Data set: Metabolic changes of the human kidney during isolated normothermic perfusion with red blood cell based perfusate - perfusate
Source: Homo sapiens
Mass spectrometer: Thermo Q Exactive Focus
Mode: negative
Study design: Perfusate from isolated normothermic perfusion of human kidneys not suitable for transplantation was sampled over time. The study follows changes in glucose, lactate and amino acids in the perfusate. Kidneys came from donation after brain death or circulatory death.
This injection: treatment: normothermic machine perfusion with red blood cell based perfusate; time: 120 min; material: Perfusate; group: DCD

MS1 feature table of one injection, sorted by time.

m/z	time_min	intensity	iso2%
111.009	18.54	6.4e4	-
412.826	18.55	4.6e4	-
174.899	18.55	3.6e4	-
118.999	18.57	4.7e4	-
229.001	18.62	7.7e4	-
749.125	18.62	3.0e4	-
138.020	18.62	7.1e4	-
76.970	18.64	7.9e4	-
228.009	18.66	3.0e4	-
420.925	18.67	3.0e4	-
335.848	18.67	4.3e4	-
122.025	18.69	3.7e4	-
125.900	18.69	3.1e4	-
235.922	18.71	1.2e5	-
140.986	18.72	1.0e5	-
162.982	18.72	7.5e4	-
368.944	18.72	7.3e4	-
125.900	18.72	3.4e4	-
174.893	18.72	6.8e4	-
334.848	18.73	2.3e5	-
294.890	18.73	1.4e5	-
136.991	18.73	7.1e4	-
408.888	18.74	1.1e5	-
245.015	18.74	1.0e5	-
372.867	18.74	4.6e4	-
306.926	18.74	3.1e4	-
430.836	18.75	7.4e4	-
324.937	18.75	6.0e4	-
125.900	18.75	3.3e4	-
196.895	18.75	9.7e4	-
353.859	18.75	5.8e4	-
173.072	18.76	6.7e4	-
254.931	18.76	6.4e4	-
313.900	18.77	4.9e4	-
372.971	18.77	3.4e4	-
294.831	18.78	4.3e4	-
213.963	18.79	4.7e4	-
349.098	18.80	7.7e4	-
298.895	18.80	3.6e4	-
76.970	18.81	8.7e4	-
202.035	18.81	4.0e4	-
96.977	18.83	1.2e5	-
266.908	18.83	3.7e4	-
236.920	18.84	8.2e4	-
125.900	18.84	3.1e4	-
254.938	18.85	4.1e4	-
114.936	18.85	3.6e4	-
331.910	18.86	8.5e4	-
288.082	18.86	5.8e4	-
76.970	18.87	8.6e4	-
332.084	18.88	1.3e5	-
167.987	18.88	4.8e4	-
167.983	18.90	2.2e5	-
78.959	18.90	4.9e4	-
294.993	18.91	1.0e5	-
148.973	18.91	3.9e4	-
428.911	18.91	4.6e4	-
314.897	18.91	3.8e4	-
125.900	18.91	3.5e4	-
390.878	18.92	6.9e4	-
96.960	18.92	8.6e4	-
78.959	18.93	7.1e4	-
253.933	18.94	9.5e4	-
168.980	18.97	1.5e5	-
74.033	18.98	3.7e4	-
125.900	18.98	3.7e4	-
265.148	18.99	7.8e4	-
119.070	19.01	5.2e4	-
175.020	19.02	5.0e4	-
76.970	19.02	8.9e4	-
105.019	19.03	1.1e5	-
96.977	19.04	1.3e5	-
111.000	19.04	5.7e4	-
388.893	19.05	4.9e4	-
119.000	19.05	4.8e4	-
174.899	19.05	4.4e4	-
125.900	19.05	3.6e4	-
356.907	19.05	4.5e4	-
288.949	19.06	3.6e4	-
174.899	19.07	4.8e4	-
139.007	19.07	4.0e4	-
119.069	19.09	5.0e4	-
118.999	19.11	4.6e4	-
110.976	19.11	3.4e4	-
190.035	19.12	3.6e4	-
125.900	19.12	3.7e4	-
76.970	19.14	9.9e4	-
344.998	19.14	4.5e4	-
112.955	19.14	4.0e4	-
78.958	19.15	4.2e4	-
196.910	19.17	1.2e5	-
350.860	19.17	4.7e4	-
316.044	19.18	6.7e4	-
125.900	19.19	3.7e4	-
78.958	19.21	3.9e4	-
78.958	19.21	3.6e4	-
197.903	19.22	5.6e4	-
184.994	19.22	1.1e5	-
270.889	19.23	5.3e4	-
78.959	19.25	3.5e4	-
96.977	19.26	1.4e5	-
119.000	19.29	4.9e4	-
158.952	19.29	8.2e4	-
176.895	19.29	3.1e4	-
289.076	19.31	2.2e5	-
436.059	19.31	1.1e5	-
217.854	19.31	7.8e4	-
214.859	19.33	3.7e4	-
236.929	19.34	8.5e4	-
273.883	19.34	1.9e5	-
270.062	19.34	4.5e4	-
290.107	19.34	4.0e4	-
424.077	19.35	4.2e4	-
125.900	19.35	3.6e4	-
285.919	19.36	7.9e4	-
119.069	19.36	4.7e4	-
286.916	19.36	3.7e4	-
76.970	19.36	1.0e5	-
125.900	19.37	4.1e4	-
168.050	19.38	1.5e5	-
272.063	19.38	1.1e5	-
289.104	19.40	2.9e5	-
140.986	19.40	7.8e4	-
76.970	19.42	1.0e5	-
76.970	19.44	9.6e4	-
79.956	19.45	3.2e4	-
119.000	19.48	4.5e4	-
79.956	19.48	3.0e4	-
119.001	19.50	3.6e4	-
174.899	19.51	5.5e4	-
96.977	19.52	1.4e5	-
119.070	19.52	4.7e4	-
79.956	19.53	3.0e4	-
76.970	19.55	1.1e5	-
125.900	19.57	4.1e4	-
159.077	19.57	3.0e4	-
76.970	19.59	1.1e5	-
147.946	19.60	4.4e4	-
132.030	19.60	3.4e4	-
76.970	19.63	1.1e5	-
288.082	19.63	1.0e5	-
232.979	19.65	1.5e5	-
615.174	19.65	6.9e4	-
119.070	19.65	3.7e4	-
79.956	19.67	3.0e4	-
76.970	19.67	1.1e5	-
125.900	19.70	3.7e4	-
76.970	19.71	1.2e5	-
348.934	19.73	4.6e4	-
153.992	19.73	4.0e4	-
229.119	19.75	7.5e4	-
140.986	19.76	6.3e4	-
364.055	19.77	8.6e4	-
368.081	19.77	1.2e5	-
248.989	19.81	3.7e4	-
76.970	19.82	1.3e5	-
249.986	19.82	3.3e4	-
96.977	19.84	1.5e5	-
125.900	19.84	4.1e4	-
76.970	19.86	1.1e5	-
125.900	19.88	3.7e4	-
187.072	19.91	3.4e4	-
76.970	19.92	1.2e5	-
96.977	19.93	1.4e5	-
76.970	19.95	1.2e5	-
220.971	19.95	6.5e4	-
79.956	19.95	3.6e4	-
119.001	19.97	3.5e4	-
119.070	19.99	3.9e4	-
167.057	19.99	1.8e5	-
76.970	19.99	1.2e5	-
125.900	20.00	3.8e4	-
119.000	20.03	4.4e4	-
76.970	20.05	1.2e5	-
292.115	20.07	3.9e4	-
157.976	20.08	5.2e4	-
119.070	20.16	3.9e4	-
214.022	20.16	3.5e4	-
313.931	20.16	6.0e4	-
151.026	20.18	1.2e5	-
76.970	20.21	1.2e5	-
96.977	20.21	1.4e5	-
236.953	20.23	1.1e5	-
557.150	20.26	3.9e4	-
237.950	20.29	1.3e5	-
119.070	20.29	3.6e4	-
125.900	20.29	3.1e4	-
244.961	20.29	7.6e4	-
125.900	20.29	3.6e4	-
95.980	20.31	2.4e5	-
76.970	20.31	1.3e5	-
555.154	20.32	2.1e5	-
210.931	20.32	1.0e5	-
119.070	20.34	3.2e4	-
96.977	20.35	1.4e5	-
173.957	20.39	1.0e5	-
154.947	20.39	1.2e5	-
209.934	20.41	3.1e4	-
556.156	20.42	6.8e4	-
96.977	20.42	1.4e5	-
